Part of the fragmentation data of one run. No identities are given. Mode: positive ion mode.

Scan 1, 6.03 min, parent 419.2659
| ProductMz | intensity |
| --- | --- |
| 416.2426 | 1000 |
| 416.7405 | 578 |
| 400.7125 | 536 |
| 416.0409 | 421 |
| 177.1172 | 379 |
| 406.7339 | 371 |
| 227.1261 | 364 |
| 417.2468 | 364 |
| 207.0479 | 350 |
| 238.9355 | 343 |

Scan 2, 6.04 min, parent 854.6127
| ProductMz | intensity |
| --- | --- |
| 371.1642 | 1000 |
| 243.9400 | 980 |
| 646.9404 | 922 |
| 783.7514 | 922 |
| 291.2317 | 902 |
| 739.7085 | 883 |
| 791.7310 | 883 |
| 193.1226 | 863 |
| 345.0057 | 843 |
| 585.0762 | 843 |

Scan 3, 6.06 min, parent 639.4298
| ProductMz | intensity |
| --- | --- |
| 637.3890 | 1000 |
| 135.0502 | 750 |
| 632.3571 | 750 |
| 431.0504 | 718 |
| 628.7694 | 703 |
| 348.1812 | 672 |
| 553.6614 | 656 |
| 142.0605 | 640 |
| 64.0836 | 625 |
| 392.2067 | 609 |

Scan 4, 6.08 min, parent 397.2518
| ProductMz | intensity |
| --- | --- |
| 394.7288 | 1000 |
| 394.2274 | 987 |
| 174.0720 | 667 |
| 395.2256 | 585 |
| 102.0686 | 361 |
| 376.2002 | 354 |
| 144.0833 | 333 |
| 301.1386 | 333 |
| 340.2512 | 320 |
| 163.1131 | 306 |

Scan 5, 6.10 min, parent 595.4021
| ProductMz | intensity |
| --- | --- |
| 502.8452 | 1000 |
| 547.1392 | 917 |
| 570.4742 | 883 |
| 328.6822 | 850 |
| 520.5255 | 833 |
| 301.1451 | 817 |
| 337.2680 | 800 |
| 114.0576 | 767 |
| 154.9703 | 767 |
| 558.8187 | 767 |

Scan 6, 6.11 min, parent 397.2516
| ProductMz | intensity |
| --- | --- |
| 394.2268 | 1000 |
| 394.7326 | 716 |
| 388.1421 | 280 |
| 393.9778 | 262 |
| 359.2131 | 227 |
| 147.1037 | 218 |
| 121.0712 | 213 |
| 215.0934 | 213 |
| 315.1833 | 191 |
| 380.3215 | 191 |

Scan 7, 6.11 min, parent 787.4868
| ProductMz | intensity |
| --- | --- |
| 743.4250 | 1000 |
| 107.9716 | 893 |
| 687.4966 | 875 |
| 755.2579 | 804 |
| 311.2531 | 786 |
| 449.9177 | 768 |
| 308.0107 | 732 |
| 328.2026 | 732 |
| 673.8325 | 732 |
| 362.9262 | 697 |

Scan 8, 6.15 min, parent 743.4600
| ProductMz | intensity |
| --- | --- |
| 632.7847 | 1000 |
| 120.9860 | 830 |
| 217.0799 | 797 |
| 612.8695 | 746 |
| 531.8234 | 729 |
| 109.9701 | 712 |
| 242.9268 | 712 |
| 263.1366 | 712 |
| 557.8463 | 712 |
| 216.9216 | 678 |

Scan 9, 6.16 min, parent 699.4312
| ProductMz | intensity |
| --- | --- |
| 655.3677 | 1000 |
| 430.9226 | 584 |
| 217.0066 | 551 |
| 592.7607 | 495 |
| 579.7233 | 483 |
| 257.0776 | 472 |
| 488.8047 | 461 |
| 614.3976 | 461 |
| 696.4434 | 461 |
| 417.1712 | 449 |

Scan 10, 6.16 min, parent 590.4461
| ProductMz | intensity |
| --- | --- |
| 573.3953 | 1000 |
| 574.4034 | 509 |
| 291.2295 | 358 |
| 309.2137 | 353 |
| 189.7778 | 335 |
| 215.0879 | 330 |
| 525.3635 | 330 |
| 164.0830 | 301 |
| 243.1253 | 301 |
| 186.0924 | 295 |

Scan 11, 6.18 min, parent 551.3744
| ProductMz | intensity |
| --- | --- |
| 199.0923 | 1000 |
| 425.2173 | 905 |
| 306.1420 | 730 |
| 156.0709 | 701 |
| 218.0719 | 642 |
| 465.2436 | 621 |
| 287.1520 | 584 |
| 186.0853 | 569 |
| 169.0884 | 496 |
| 215.0907 | 474 |

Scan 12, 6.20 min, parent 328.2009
| ProductMz | intensity |
| --- | --- |
| 120.0643 | 1000 |
| 139.0385 | 873 |
| 161.0614 | 825 |
| 269.1425 | 746 |
| 152.0566 | 730 |
| 187.0766 | 714 |
| 239.2350 | 714 |
| 326.2993 | 714 |
| 263.1273 | 683 |
| 265.0676 | 667 |

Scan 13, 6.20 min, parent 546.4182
| ProductMz | intensity |
| --- | --- |
| 403.2350 | 1000 |
| 529.3705 | 775 |
| 199.0936 | 758 |
| 165.0916 | 700 |
| 443.0905 | 525 |
| 215.0911 | 492 |
| 350.8941 | 483 |
| 530.3771 | 475 |
| 303.1532 | 433 |
| 521.3173 | 408 |

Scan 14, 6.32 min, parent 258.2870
| ProductMz | intensity |
| --- | --- |
| 256.2642 | 1000 |
| 249.1481 | 579 |
| 236.9815 | 516 |
| 173.1340 | 505 |
| 194.0678 | 505 |
| 240.1373 | 484 |
| 121.1002 | 463 |
| 147.0343 | 463 |
| 160.1261 | 463 |
| 195.0865 | 463 |

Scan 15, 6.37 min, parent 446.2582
| ProductMz | intensity |
| --- | --- |
| 383.1568 | 1000 |
| 349.1741 | 860 |
| 220.9379 | 591 |
| 411.2428 | 570 |
| 226.9561 | 548 |
| 352.8724 | 548 |
| 424.8272 | 527 |
| 240.8999 | 495 |
| 366.1491 | 495 |
| 174.9372 | 484 |

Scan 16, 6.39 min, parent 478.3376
| ProductMz | intensity |
| --- | --- |
| 434.2551 | 1000 |
| 448.2754 | 561 |
| 456.2200 | 551 |
| 475.3566 | 531 |
| 208.8970 | 500 |
| 388.0141 | 490 |
| 441.2663 | 480 |
| 278.9033 | 469 |
| 285.1381 | 469 |
| 476.7863 | 459 |

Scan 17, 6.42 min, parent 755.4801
| ProductMz | intensity |
| --- | --- |
| 313.2764 | 1000 |
| 226.9522 | 767 |
| 419.1802 | 675 |
| 337.2734 | 533 |
| 469.9940 | 517 |
| 155.9636 | 475 |
| 153.1188 | 467 |
| 708.7383 | 442 |
| 608.3331 | 425 |
| 158.9625 | 417 |

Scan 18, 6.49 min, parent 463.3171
| ProductMz | intensity |
| --- | --- |
| 397.1606 | 1000 |
| 243.9390 | 903 |
| 426.7608 | 887 |
| 133.0895 | 855 |
| 397.8866 | 855 |
| 295.8991 | 839 |
| 426.2635 | 839 |
| 374.1270 | 758 |
| 232.9273 | 742 |
| 365.1823 | 742 |

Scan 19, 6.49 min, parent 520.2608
| ProductMz | intensity |
| --- | --- |
| 517.3720 | 1000 |
| 518.3197 | 645 |
| 518.3632 | 495 |
| 357.1651 | 477 |
| 493.8685 | 458 |
| 222.8764 | 421 |
| 288.0820 | 421 |
| 504.3466 | 411 |
| 512.0489 | 411 |
| 325.0995 | 393 |

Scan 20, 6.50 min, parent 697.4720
| ProductMz | intensity |
| --- | --- |
| 419.1792 | 1000 |
| 496.7737 | 917 |
| 385.1812 | 834 |
| 402.2289 | 834 |
| 375.2094 | 783 |
| 288.9254 | 766 |
| 655.1067 | 766 |
| 328.1996 | 733 |
| 541.7941 | 733 |
| 629.3044 | 733 |

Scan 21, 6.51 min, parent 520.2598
| ProductMz | intensity |
| --- | --- |
| 518.3190 | 1000 |
| 518.3638 | 895 |
| 265.2558 | 829 |
| 419.1865 | 803 |
| 518.4095 | 684 |
| 167.9988 | 671 |
| 191.0194 | 671 |
| 239.1952 | 671 |
| 502.4546 | 671 |
| 254.1481 | 645 |

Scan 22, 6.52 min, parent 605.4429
| ProductMz | intensity |
| --- | --- |
| 254.1100 | 1000 |
| 242.9274 | 907 |
| 395.0149 | 852 |
| 293.2086 | 833 |
| 602.4816 | 833 |
| 381.2965 | 796 |
| 342.3146 | 760 |
| 403.1841 | 760 |
| 269.1428 | 722 |
| 526.7979 | 722 |

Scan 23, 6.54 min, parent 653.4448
| ProductMz | intensity |
| --- | --- |
| 521.2766 | 1000 |
| 155.0699 | 889 |
| 200.0424 | 777 |
| 568.2255 | 730 |
| 649.4451 | 714 |
| 227.1991 | 699 |
| 473.8404 | 699 |
| 601.6755 | 699 |
| 591.2753 | 666 |
| 651.4324 | 666 |

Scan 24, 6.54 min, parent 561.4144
| ProductMz | intensity |
| --- | --- |
| 288.9192 | 1000 |
| 424.8950 | 914 |
| 282.9012 | 728 |
| 417.0906 | 728 |
| 455.8903 | 728 |
| 525.0042 | 671 |
| 426.9176 | 657 |
| 496.2822 | 586 |
| 498.9589 | 543 |
| 539.8992 | 543 |

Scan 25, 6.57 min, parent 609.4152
| ProductMz | intensity |
| --- | --- |
| 607.3227 | 1000 |
| 170.9648 | 723 |
| 412.8707 | 723 |
| 155.0749 | 671 |
| 295.1503 | 631 |
| 240.9216 | 592 |
| 373.0813 | 592 |
| 428.8645 | 566 |
| 545.7873 | 552 |
| 149.0145 | 526 |

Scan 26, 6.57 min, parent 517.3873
| ProductMz | intensity |
| --- | --- |
| 384.2289 | 1000 |
| 492.8569 | 1000 |
| 363.2194 | 895 |
| 313.0330 | 860 |
| 107.9678 | 842 |
| 370.7021 | 807 |
| 211.9943 | 790 |
| 494.1669 | 772 |
| 351.2521 | 755 |
| 382.8338 | 755 |

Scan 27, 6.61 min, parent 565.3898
| ProductMz | intensity |
| --- | --- |
| 562.4008 | 1000 |
| 362.9213 | 724 |
| 226.9552 | 694 |
| 271.1559 | 673 |
| 563.2980 | 622 |
| 243.1101 | 602 |
| 563.3714 | 561 |
| 249.1791 | 540 |
| 200.1042 | 510 |
| 290.1326 | 510 |

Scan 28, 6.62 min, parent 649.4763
| ProductMz | intensity |
| --- | --- |
| 486.7440 | 1000 |
| 220.9379 | 943 |
| 244.1288 | 943 |
| 261.2230 | 925 |
| 158.9596 | 887 |
| 290.2479 | 868 |
| 362.9272 | 868 |
| 553.2786 | 849 |
| 631.4279 | 849 |
| 554.8196 | 812 |

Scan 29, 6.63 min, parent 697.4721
| ProductMz | intensity |
| --- | --- |
| 694.4806 | 1000 |
| 146.0921 | 881 |
| 261.9728 | 881 |
| 548.8360 | 731 |
| 287.1035 | 716 |
| 215.0910 | 687 |
| 615.7404 | 687 |
| 620.7773 | 687 |
| 691.0821 | 687 |
| 597.3246 | 671 |

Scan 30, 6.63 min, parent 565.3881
| ProductMz | intensity |
| --- | --- |
| 506.8614 | 1000 |
| 243.1154 | 982 |
| 259.1206 | 962 |
| 457.0037 | 868 |
| 562.3900 | 868 |
| 254.2175 | 849 |
| 561.3961 | 849 |
| 187.0928 | 831 |
| 415.1661 | 831 |
| 256.0928 | 811 |

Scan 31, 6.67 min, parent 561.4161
| ProductMz | intensity |
| --- | --- |
| 545.8379 | 1000 |
| 155.0697 | 930 |
| 288.9249 | 930 |
| 121.0627 | 895 |
| 451.3126 | 895 |
| 544.3883 | 895 |
| 466.2469 | 877 |
| 404.1789 | 860 |
| 373.1655 | 842 |
| 472.9610 | 807 |

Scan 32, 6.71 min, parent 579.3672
| ProductMz | intensity |
| --- | --- |
| 424.9013 | 1000 |
| 229.1439 | 953 |
| 235.0981 | 825 |
| 199.0980 | 778 |
| 284.1209 | 682 |
| 184.0679 | 667 |
| 478.3431 | 667 |
| 175.9600 | 651 |
| 508.8352 | 635 |
| 568.8900 | 635 |

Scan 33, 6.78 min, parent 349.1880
| ProductMz | intensity |
| --- | --- |
| 270.3157 | 1000 |
| 319.9969 | 868 |
| 160.0656 | 750 |
| 149.1848 | 684 |
| 291.7487 | 684 |
| 301.1843 | 631 |
| 282.9085 | 592 |
| 235.1287 | 579 |
| 304.2588 | 579 |
| 323.1182 | 526 |

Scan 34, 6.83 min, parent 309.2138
| ProductMz | intensity |
| --- | --- |
| 286.1602 | 1000 |
| 279.1116 | 983 |
| 307.1512 | 983 |
| 135.0573 | 763 |
| 307.2680 | 763 |
| 232.8636 | 729 |
| 271.9704 | 729 |
| 123.0832 | 695 |
| 305.1683 | 695 |
| 305.2448 | 678 |

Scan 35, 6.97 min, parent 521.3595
| ProductMz | intensity |
| --- | --- |
| 171.0611 | 1000 |
| 372.1757 | 733 |
| 153.8976 | 676 |
| 519.8338 | 662 |
| 518.8443 | 648 |
| 464.0759 | 634 |
| 144.0765 | 619 |
| 188.9157 | 619 |
| 481.1543 | 606 |
| 498.5007 | 606 |

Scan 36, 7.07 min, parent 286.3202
| ProductMz | intensity |
| --- | --- |
| 284.3313 | 1000 |
| 268.3009 | 177 |
| 149.1336 | 107 |
| 192.1568 | 107 |
| 252.9090 | 105 |
| 155.9309 | 103 |
| 233.1535 | 101 |
| 263.1499 | 97 |
| 264.9413 | 95 |
| 247.2480 | 93 |

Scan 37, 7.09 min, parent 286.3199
| ProductMz | intensity |
| --- | --- |
| 284.3322 | 1000 |
| 194.1232 | 282 |
| 280.9135 | 243 |
| 125.8897 | 229 |
| 217.0159 | 220 |
| 149.1337 | 212 |
| 210.9093 | 207 |
| 222.9421 | 203 |
| 275.0214 | 203 |
| 216.1959 | 198 |

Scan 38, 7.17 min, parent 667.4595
| ProductMz | intensity |
| --- | --- |
| 601.6649 | 1000 |
| 159.9696 | 844 |
| 127.0397 | 813 |
| 493.1391 | 813 |
| 664.4734 | 797 |
| 133.9840 | 781 |
| 361.1776 | 781 |
| 444.7461 | 781 |
| 656.0951 | 734 |
| 361.2041 | 719 |

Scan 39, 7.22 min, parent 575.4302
| ProductMz | intensity |
| --- | --- |
| 543.1860 | 1000 |
| 514.7855 | 875 |
| 236.9165 | 839 |
| 424.9068 | 804 |
| 226.9527 | 786 |
| 493.1344 | 786 |
| 271.1536 | 732 |
| 231.0057 | 714 |
| 133.0849 | 678 |
| 425.1711 | 678 |

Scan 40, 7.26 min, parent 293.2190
| ProductMz | intensity |
| --- | --- |
| 160.1332 | 1000 |
| 214.9188 | 818 |
| 226.9527 | 818 |
| 291.1881 | 796 |
| 95.0838 | 511 |
| 247.1320 | 489 |
| 275.1991 | 489 |
| 137.9634 | 466 |
| 233.1521 | 466 |
| 187.8693 | 420 |

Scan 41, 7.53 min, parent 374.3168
| ProductMz | intensity |
| --- | --- |
| 371.1534 | 1000 |
| 293.2154 | 767 |
| 263.1307 | 658 |
| 372.1665 | 658 |
| 352.9763 | 616 |
| 353.1333 | 616 |
| 354.1624 | 603 |
| 310.1835 | 575 |
| 314.6821 | 562 |
| 106.0839 | 534 |

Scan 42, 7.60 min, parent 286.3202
| ProductMz | intensity |
| --- | --- |
| 284.3274 | 1000 |
| 284.2985 | 641 |
| 254.1218 | 504 |
| 284.2520 | 436 |
| 162.9708 | 419 |
| 145.0930 | 410 |
| 222.9057 | 410 |
| 220.9315 | 376 |
| 271.2090 | 376 |
| 99.9527 | 368 |

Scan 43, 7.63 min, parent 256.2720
| ProductMz | intensity |
| --- | --- |
| 254.2615 | 1000 |
| 224.0868 | 965 |
| 121.0603 | 930 |
| 102.0875 | 825 |
| 222.9414 | 807 |
| 178.9123 | 790 |
| 167.9208 | 772 |
| 199.0272 | 772 |
| 205.1514 | 755 |
| 201.9236 | 737 |

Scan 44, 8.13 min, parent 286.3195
| ProductMz | intensity |
| --- | --- |
| 220.9335 | 1000 |
| 182.8793 | 468 |
| 284.3019 | 442 |
| 130.0403 | 301 |
| 263.9450 | 295 |
| 124.0834 | 282 |
| 269.3095 | 276 |
| 278.7632 | 276 |
| 116.1288 | 269 |
| 243.2318 | 269 |

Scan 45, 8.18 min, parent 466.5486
| ProductMz | intensity |
| --- | --- |
| 369.2513 | 1000 |
| 265.1032 | 983 |
| 442.1958 | 932 |
| 294.8973 | 881 |
| 431.2619 | 780 |
| 339.0600 | 745 |
| 353.2628 | 745 |
| 249.8644 | 678 |
| 286.0392 | 678 |
| 203.0510 | 661 |

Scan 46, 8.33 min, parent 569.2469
| ProductMz | intensity |
| --- | --- |
| 362.9242 | 1000 |
| 226.9501 | 929 |
| 430.9117 | 707 |
| 381.1653 | 596 |
| 497.0360 | 576 |
| 137.1234 | 556 |
| 339.2873 | 535 |
| 359.2708 | 525 |
| 505.0670 | 525 |
| 224.9759 | 515 |

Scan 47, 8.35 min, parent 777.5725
| ProductMz | intensity |
| --- | --- |
| 226.9506 | 1000 |
| 243.9427 | 827 |
| 497.3062 | 686 |
| 356.9065 | 504 |
| 315.2660 | 471 |
| 642.4220 | 446 |
| 265.0096 | 430 |
| 604.8387 | 430 |
| 686.6963 | 430 |
| 418.8200 | 413 |

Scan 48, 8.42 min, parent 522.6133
| ProductMz | intensity |
| --- | --- |
| 226.9455 | 1000 |
| 520.5759 | 831 |
| 519.7650 | 723 |
| 156.1398 | 687 |
| 375.9080 | 663 |
| 480.4911 | 615 |
| 223.0907 | 578 |
| 318.9297 | 578 |
| 485.3713 | 578 |
| 90.9749 | 566 |

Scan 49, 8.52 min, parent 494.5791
| ProductMz | intensity |
| --- | --- |
| 288.9264 | 1000 |
| 356.9106 | 721 |
| 424.8943 | 721 |
| 226.9513 | 595 |
| 199.1211 | 541 |
| 395.8986 | 487 |
| 492.5428 | 487 |
| 287.3443 | 478 |
| 291.1584 | 478 |
| 266.9673 | 469 |

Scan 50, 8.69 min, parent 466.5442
| ProductMz | intensity |
| --- | --- |
| 464.3027 | 1000 |
| 463.3052 | 979 |
| 256.0566 | 937 |
| 347.1343 | 937 |
| 242.2836 | 917 |
| 226.9487 | 895 |
| 318.0439 | 854 |
| 220.9454 | 833 |
| 382.8364 | 833 |
| 459.2133 | 813 |

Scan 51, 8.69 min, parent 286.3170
| ProductMz | intensity |
| --- | --- |
| 284.2878 | 1000 |
| 245.1297 | 689 |
| 204.8541 | 540 |
| 220.9304 | 540 |
| 184.8825 | 473 |

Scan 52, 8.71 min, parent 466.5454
| ProductMz | intensity |
| --- | --- |
| 242.2809 | 1000 |
| 214.2645 | 619 |
| 341.2458 | 619 |
| 297.2446 | 607 |
| 313.7042 | 607 |
| 199.0991 | 536 |
| 144.0773 | 524 |
| 334.3021 | 524 |
| 463.3116 | 512 |
| 127.1460 | 488 |

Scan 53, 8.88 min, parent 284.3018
| ProductMz | intensity |
| --- | --- |
| 282.2783 | 1000 |
| 219.2069 | 839 |
| 247.2374 | 806 |
| 152.1019 | 758 |
| 140.1516 | 726 |
| 153.1246 | 726 |
| 223.2142 | 726 |
| 268.2957 | 726 |
| 95.0730 | 710 |
| 242.2410 | 693 |

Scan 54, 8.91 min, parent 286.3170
| ProductMz | intensity |
| --- | --- |
| 284.2959 | 1000 |
| 220.9351 | 197 |
| 54.8944 | 104 |
| 175.1914 | 95 |
| 210.8848 | 93 |
| 267.2708 | 93 |
| 245.0302 | 91 |
| 93.0581 | 83 |
| 263.9596 | 81 |
| 137.8992 | 79 |

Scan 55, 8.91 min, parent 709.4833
| ProductMz | intensity |
| --- | --- |
| 706.5110 | 1000 |
| 371.2261 | 700 |
| 97.9899 | 687 |
| 507.7756 | 637 |
| 146.0669 | 575 |
| 494.5514 | 537 |
| 632.9340 | 537 |
| 575.1478 | 525 |
| 467.2225 | 512 |
| 635.6503 | 512 |

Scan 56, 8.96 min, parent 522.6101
| ProductMz | intensity |
| --- | --- |
| 388.8559 | 1000 |
| 520.5884 | 567 |
| 419.2216 | 558 |
| 503.0823 | 558 |
| 236.1412 | 513 |
| 457.2923 | 486 |
| 503.8190 | 469 |
| 492.0081 | 459 |
| 288.9278 | 450 |
| 507.0759 | 450 |

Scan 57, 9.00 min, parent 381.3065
| ProductMz | intensity |
| --- | --- |
| 109.0255 | 1000 |
| 158.9606 | 960 |
| 107.9658 | 922 |
| 109.1009 | 922 |
| 192.1414 | 922 |
| 187.1431 | 882 |
| 226.9519 | 823 |
| 379.4180 | 823 |
| 293.1488 | 804 |
| 331.2119 | 804 |

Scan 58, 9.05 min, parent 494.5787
| ProductMz | intensity |
| --- | --- |
| 288.9217 | 1000 |
| 381.3006 | 718 |
| 362.9297 | 460 |
| 395.1554 | 414 |
| 226.9543 | 379 |
| 457.1175 | 328 |
| 226.8166 | 316 |
| 158.0162 | 293 |
| 492.2593 | 293 |
| 475.2390 | 287 |

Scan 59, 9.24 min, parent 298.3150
| ProductMz | intensity |
| --- | --- |
| 256.2630 | 1000 |
| 257.2642 | 175 |
| 258.2737 | 106 |
| 271.0700 | 78 |
| 184.8887 | 72 |
| 243.0243 | 70 |
| 149.1318 | 69 |
| 126.1314 | 63 |
| 278.1762 | 59 |
| 190.9788 | 57 |

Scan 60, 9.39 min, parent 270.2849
| ProductMz | intensity |
| --- | --- |
| 95.0884 | 1000 |
| 138.0721 | 939 |
| 109.0984 | 723 |
| 230.9624 | 723 |
| 141.1285 | 677 |
| 133.9828 | 631 |
| 155.1019 | 600 |
| 97.0976 | 585 |
| 206.8871 | 554 |
| 212.1436 | 539 |

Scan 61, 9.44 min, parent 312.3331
| ProductMz | intensity |
| --- | --- |
| 298.9702 | 1000 |
| 186.1188 | 815 |
| 290.3082 | 785 |
| 280.7790 | 738 |
| 151.1538 | 692 |
| 223.1460 | 692 |
| 270.2856 | 677 |
| 158.9636 | 661 |
| 140.1141 | 646 |
| 309.1295 | 600 |

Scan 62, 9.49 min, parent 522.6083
| ProductMz | intensity |
| --- | --- |
| 520.5806 | 1000 |
| 388.8536 | 613 |
| 411.1781 | 451 |
| 166.0072 | 443 |
| 456.3704 | 443 |
| 478.1950 | 436 |
| 490.3730 | 419 |
| 351.2404 | 387 |
| 498.3280 | 379 |
| 408.2699 | 371 |

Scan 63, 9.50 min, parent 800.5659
| ProductMz | intensity |
| --- | --- |
| 158.9579 | 1000 |
| 547.3196 | 929 |
| 497.3037 | 888 |
| 313.2738 | 745 |
| 289.2548 | 602 |
| 363.2910 | 582 |
| 624.5115 | 582 |
| 548.3232 | 571 |
| 430.9194 | 490 |
| 769.3707 | 469 |

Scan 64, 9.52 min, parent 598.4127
| ProductMz | intensity |
| --- | --- |
| 596.6061 | 1000 |
| 595.9307 | 943 |
| 566.6811 | 915 |
| 201.0307 | 817 |
| 596.3631 | 746 |
| 334.9538 | 690 |
| 261.1100 | 676 |
| 595.2802 | 676 |
| 362.9273 | 662 |
| 475.3277 | 634 |

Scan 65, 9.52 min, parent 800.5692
| ProductMz | intensity |
| --- | --- |
| 497.3064 | 1000 |
| 226.9514 | 622 |
| 430.9120 | 533 |
| 624.5145 | 518 |
| 242.9234 | 407 |
| 210.1347 | 400 |
| 625.5211 | 400 |
| 502.8653 | 393 |
| 406.1821 | 385 |
| 263.1236 | 378 |

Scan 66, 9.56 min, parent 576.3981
| ProductMz | intensity |
| --- | --- |
| 574.4044 | 1000 |
| 573.3943 | 442 |
| 437.3649 | 395 |
| 399.7533 | 388 |
| 442.8649 | 388 |
| 566.3946 | 361 |
| 144.0773 | 354 |
| 221.1346 | 354 |
| 226.9485 | 347 |
| 479.1861 | 340 |

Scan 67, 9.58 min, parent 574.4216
| ProductMz | intensity |
| --- | --- |
| 344.1006 | 1000 |
| 351.1945 | 928 |
| 371.1565 | 875 |
| 347.8092 | 857 |
| 439.7569 | 857 |
| 179.1108 | 839 |
| 538.8071 | 786 |
| 358.7753 | 768 |
| 507.1875 | 768 |
| 560.8672 | 750 |

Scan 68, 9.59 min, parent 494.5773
| ProductMz | intensity |
| --- | --- |
| 288.9218 | 1000 |
| 226.9511 | 873 |
| 492.5549 | 637 |
| 362.9254 | 554 |
| 242.2819 | 389 |
| 270.3141 | 376 |
| 478.3324 | 376 |
| 426.5005 | 331 |
| 383.0462 | 312 |
| 390.9733 | 306 |

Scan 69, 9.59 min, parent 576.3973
| ProductMz | intensity |
| --- | --- |
| 573.3935 | 1000 |
| 442.8668 | 942 |
| 573.8959 | 725 |
| 573.3392 | 696 |
| 166.0886 | 652 |
| 444.8582 | 652 |
| 554.0263 | 623 |
| 91.9803 | 580 |
| 336.2610 | 580 |
| 574.3116 | 580 |

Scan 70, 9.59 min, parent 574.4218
| ProductMz | intensity |
| --- | --- |
| 565.3860 | 1000 |
| 226.9544 | 899 |
| 359.2766 | 663 |
| 570.3413 | 607 |
| 437.8850 | 596 |
| 439.1977 | 584 |
| 508.1332 | 517 |
| 357.1487 | 506 |
| 220.9392 | 494 |
| 447.5399 | 494 |

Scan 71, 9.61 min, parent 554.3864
| ProductMz | intensity |
| --- | --- |
| 226.9509 | 1000 |
| 543.8890 | 865 |
| 313.2701 | 757 |
| 337.2513 | 743 |
| 134.0889 | 730 |
| 210.1139 | 689 |
| 551.3562 | 649 |
| 516.9732 | 635 |
| 544.8759 | 622 |
| 358.2559 | 608 |

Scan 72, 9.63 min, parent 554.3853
| ProductMz | intensity |
| --- | --- |
| 552.3831 | 1000 |
| 551.8945 | 636 |
| 486.8664 | 500 |
| 543.3839 | 489 |
| 543.8853 | 471 |
| 550.6129 | 371 |
| 231.2801 | 341 |
| 430.9179 | 329 |
| 519.3286 | 324 |
| 551.3483 | 324 |

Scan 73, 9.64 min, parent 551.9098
| ProductMz | intensity |
| --- | --- |
| 417.2379 | 1000 |
| 544.3743 | 732 |
| 395.7257 | 639 |
| 185.1289 | 546 |
| 492.7810 | 485 |
| 544.4114 | 485 |
| 507.5333 | 464 |
| 483.8589 | 454 |
| 516.3715 | 454 |
| 315.1513 | 443 |

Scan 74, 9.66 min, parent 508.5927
| ProductMz | intensity |
| --- | --- |
| 480.1930 | 1000 |
| 127.1573 | 981 |
| 251.1352 | 981 |
| 266.2726 | 981 |
| 373.9066 | 941 |
| 371.1700 | 902 |
| 289.9278 | 863 |
| 185.8795 | 844 |
| 506.2649 | 844 |
| 506.5236 | 844 |

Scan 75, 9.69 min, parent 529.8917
| ProductMz | intensity |
| --- | --- |
| 226.9502 | 1000 |
| 527.3875 | 958 |
| 485.3486 | 734 |
| 521.2488 | 670 |
| 254.1435 | 596 |
| 430.9266 | 585 |
| 117.0901 | 553 |
| 520.3859 | 542 |
| 362.9284 | 532 |
| 132.8888 | 500 |

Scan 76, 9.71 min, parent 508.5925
| ProductMz | intensity |
| --- | --- |
| 306.8914 | 1000 |
| 506.5604 | 851 |
| 226.9576 | 840 |
| 371.1660 | 691 |
| 478.2563 | 660 |
| 297.1052 | 617 |
| 442.1679 | 564 |
| 499.3516 | 564 |
| 315.2370 | 553 |
| 441.3124 | 553 |

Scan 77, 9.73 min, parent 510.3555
| ProductMz | intensity |
| --- | --- |
| 508.5801 | 1000 |
| 499.3584 | 122 |
| 308.8978 | 68 |
| 341.3321 | 63 |
| 508.3701 | 63 |
| 288.9238 | 61 |
| 479.2757 | 58 |
| 242.1985 | 53 |
| 298.1629 | 53 |
| 213.9016 | 50 |

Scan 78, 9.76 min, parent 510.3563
| ProductMz | intensity |
| --- | --- |
| 508.5807 | 1000 |
| 210.1204 | 125 |
| 254.9889 | 110 |
| 158.9789 | 98 |
| 308.8898 | 93 |
| 409.2361 | 93 |
| 499.3443 | 91 |
| 407.1777 | 83 |
| 242.9174 | 80 |
| 361.8101 | 78 |

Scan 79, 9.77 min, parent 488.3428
| ProductMz | intensity |
| --- | --- |
| 402.2976 | 1000 |
| 257.1765 | 924 |
| 277.1734 | 868 |
| 485.8061 | 849 |
| 254.8777 | 793 |
| 113.0096 | 773 |
| 220.9256 | 773 |
| 354.8903 | 754 |
| 377.2828 | 754 |
| 477.8434 | 754 |

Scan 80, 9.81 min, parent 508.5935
| ProductMz | intensity |
| --- | --- |
| 506.2811 | 1000 |
| 490.5285 | 791 |
| 232.1357 | 731 |
| 372.1599 | 717 |
| 422.3095 | 717 |
| 329.2466 | 686 |
| 320.2994 | 657 |
| 439.1649 | 657 |
| 262.9046 | 641 |
| 506.3841 | 641 |

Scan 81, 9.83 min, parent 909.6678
| ProductMz | intensity |
| --- | --- |
| 226.9497 | 1000 |
| 770.8434 | 882 |
| 634.8611 | 591 |
| 519.2087 | 518 |
| 369.0266 | 418 |
| 522.5967 | 418 |
| 861.9663 | 418 |
| 430.9129 | 409 |
| 311.9429 | 400 |
| 844.1238 | 400 |

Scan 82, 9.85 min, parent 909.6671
| ProductMz | intensity |
| --- | --- |
| 226.9510 | 1000 |
| 634.8741 | 894 |
| 522.5874 | 655 |
| 294.9472 | 516 |
| 637.8883 | 397 |
| 566.8799 | 391 |
| 770.8586 | 391 |
| 643.8574 | 371 |
| 906.7218 | 364 |
| 160.9625 | 351 |

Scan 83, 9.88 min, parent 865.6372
| ProductMz | intensity |
| --- | --- |
| 226.9510 | 1000 |
| 592.8114 | 755 |
| 242.9210 | 734 |
| 803.5596 | 734 |
| 351.8647 | 617 |
| 524.8101 | 606 |
| 489.2473 | 585 |
| 51.9525 | 553 |
| 338.1014 | 543 |
| 607.4418 | 543 |

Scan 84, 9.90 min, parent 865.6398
| ProductMz | intensity |
| --- | --- |
| 226.9491 | 1000 |
| 702.8535 | 522 |
| 560.9933 | 427 |
| 294.9454 | 390 |
| 837.4939 | 390 |
| 589.2133 | 368 |
| 420.8552 | 360 |
| 329.2359 | 324 |
| 320.8652 | 309 |
| 331.2211 | 309 |

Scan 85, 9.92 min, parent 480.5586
| ProductMz | intensity |
| --- | --- |
| 288.9140 | 1000 |
| 201.0509 | 951 |
| 228.2709 | 951 |
| 469.3088 | 900 |
| 478.3484 | 888 |
| 444.8012 | 725 |
| 444.3199 | 713 |
| 478.7753 | 650 |
| 351.6704 | 613 |
| 371.1550 | 613 |

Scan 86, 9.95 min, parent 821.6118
| ProductMz | intensity |
| --- | --- |
| 226.9522 | 1000 |
| 819.5459 | 225 |
| 760.9641 | 210 |
| 430.9081 | 207 |
| 753.5469 | 196 |
| 702.8605 | 181 |
| 694.4606 | 177 |
| 716.8091 | 177 |
| 773.5201 | 177 |
| 304.8880 | 173 |

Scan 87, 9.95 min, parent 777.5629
| ProductMz | intensity |
| --- | --- |
| 158.9628 | 1000 |
| 226.9496 | 978 |
| 497.3069 | 966 |
| 521.3082 | 943 |
| 774.9085 | 750 |
| 430.9131 | 705 |
| 310.2659 | 602 |
| 242.1002 | 568 |
| 301.2126 | 568 |
| 466.5293 | 568 |

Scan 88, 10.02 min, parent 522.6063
| ProductMz | intensity |
| --- | --- |
| 520.5757 | 1000 |
| 320.8641 | 743 |
| 451.3748 | 725 |
| 413.2635 | 628 |
| 270.3150 | 620 |
| 488.3200 | 522 |
| 290.2863 | 513 |
| 432.9356 | 487 |
| 451.4171 | 478 |
| 184.8922 | 460 |

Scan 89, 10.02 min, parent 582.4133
| ProductMz | intensity |
| --- | --- |
| 362.9215 | 1000 |
| 536.5695 | 1000 |
| 226.9540 | 924 |
| 486.7779 | 864 |
| 158.9747 | 834 |
| 111.1163 | 818 |
| 579.9150 | 818 |
| 445.8997 | 788 |
| 209.9425 | 742 |
| 517.1355 | 697 |

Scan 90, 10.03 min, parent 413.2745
| ProductMz | intensity |
| --- | --- |
| 410.4760 | 1000 |
| 411.4725 | 536 |
| 301.1444 | 438 |
| 406.8181 | 276 |
| 371.1669 | 266 |
| 303.1464 | 240 |
| 372.1650 | 229 |
| 373.1638 | 213 |
| 411.0957 | 208 |
| 279.0695 | 203 |

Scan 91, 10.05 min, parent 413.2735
| ProductMz | intensity |
| --- | --- |
| 109.1002 | 1000 |
| 410.4709 | 685 |
| 411.4774 | 526 |
| 301.1405 | 360 |
| 410.7693 | 219 |
| 394.3764 | 212 |
| 411.3110 | 194 |
| 331.1607 | 173 |
| 395.2581 | 162 |
| 208.9865 | 159 |

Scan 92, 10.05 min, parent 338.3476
| ProductMz | intensity |
| --- | --- |
| 321.3131 | 1000 |
| 111.1143 | 492 |
| 303.3039 | 420 |
| 268.2759 | 331 |
| 240.2371 | 315 |
| 91.0560 | 309 |
| 255.1744 | 298 |
| 181.1798 | 293 |
| 254.2534 | 293 |
| 211.9947 | 282 |

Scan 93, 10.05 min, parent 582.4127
| ProductMz | intensity |
| --- | --- |
| 362.9266 | 1000 |
| 580.4030 | 848 |
| 115.1141 | 696 |
| 261.1179 | 658 |
| 303.0565 | 608 |
| 158.9610 | 595 |
| 579.9263 | 595 |
| 527.0296 | 582 |
| 308.8923 | 557 |
| 515.3273 | 532 |

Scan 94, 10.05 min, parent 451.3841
| ProductMz | intensity |
| --- | --- |
| 413.2669 | 1000 |
| 417.2597 | 448 |
| 229.0992 | 438 |
| 387.1543 | 429 |
| 226.9477 | 419 |
| 225.1078 | 410 |
| 402.8346 | 390 |
| 244.9200 | 381 |
| 334.8355 | 381 |
| 207.8947 | 371 |

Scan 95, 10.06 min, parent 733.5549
| ProductMz | intensity |
| --- | --- |
| 733.5445 | 1000 |
| 226.9523 | 224 |
| 158.9630 | 73 |
| 394.2973 | 62 |
| 498.1758 | 62 |
| 731.9880 | 61 |
| 731.7942 | 58 |
| 242.9279 | 57 |
| 465.2155 | 54 |
| 285.2332 | 53 |

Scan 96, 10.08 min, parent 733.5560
| ProductMz | intensity |
| --- | --- |
| 226.9515 | 1000 |
| 495.3101 | 616 |
| 430.9159 | 568 |
| 158.9637 | 496 |
| 306.9031 | 472 |
| 181.9518 | 432 |
| 142.9367 | 368 |
| 288.9180 | 360 |
| 362.9289 | 360 |
| 668.3801 | 360 |

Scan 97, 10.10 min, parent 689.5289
| ProductMz | intensity |
| --- | --- |
| 226.9562 | 1000 |
| 667.7878 | 607 |
| 337.1071 | 551 |
| 151.0249 | 495 |
| 230.9275 | 495 |
| 649.7285 | 495 |
| 614.5350 | 472 |
| 674.5618 | 472 |
| 179.1468 | 461 |
| 297.2433 | 461 |

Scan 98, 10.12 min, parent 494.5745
| ProductMz | intensity |
| --- | --- |
| 226.9491 | 1000 |
| 492.5459 | 782 |
| 158.9619 | 737 |
| 242.2894 | 654 |
| 270.3169 | 443 |
| 460.2988 | 421 |
| 492.2986 | 421 |
| 197.0646 | 376 |
| 489.1203 | 376 |
| 360.3215 | 353 |

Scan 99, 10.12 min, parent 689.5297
| ProductMz | intensity |
| --- | --- |
| 320.8631 | 1000 |
| 226.9547 | 969 |
| 117.0952 | 954 |
| 184.8920 | 923 |
| 135.0570 | 815 |
| 388.8548 | 815 |
| 687.4980 | 769 |
| 122.9239 | 754 |
| 687.3635 | 754 |
| 228.9452 | 738 |

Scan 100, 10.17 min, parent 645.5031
| ProductMz | intensity |
| --- | --- |
| 374.8943 | 1000 |
| 442.8654 | 946 |
| 158.9632 | 911 |
| 591.0258 | 911 |
| 137.0412 | 875 |
| 154.0006 | 839 |
| 497.3703 | 786 |
| 321.8755 | 732 |
| 578.0793 | 732 |
| 157.0231 | 714 |

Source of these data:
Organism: Cyanobacteria
MS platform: maXis
Preparation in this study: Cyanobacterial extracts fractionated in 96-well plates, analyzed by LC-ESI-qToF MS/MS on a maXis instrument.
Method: LC-ESI-qToF MS/MS, maXis
Data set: Cyanobacteria
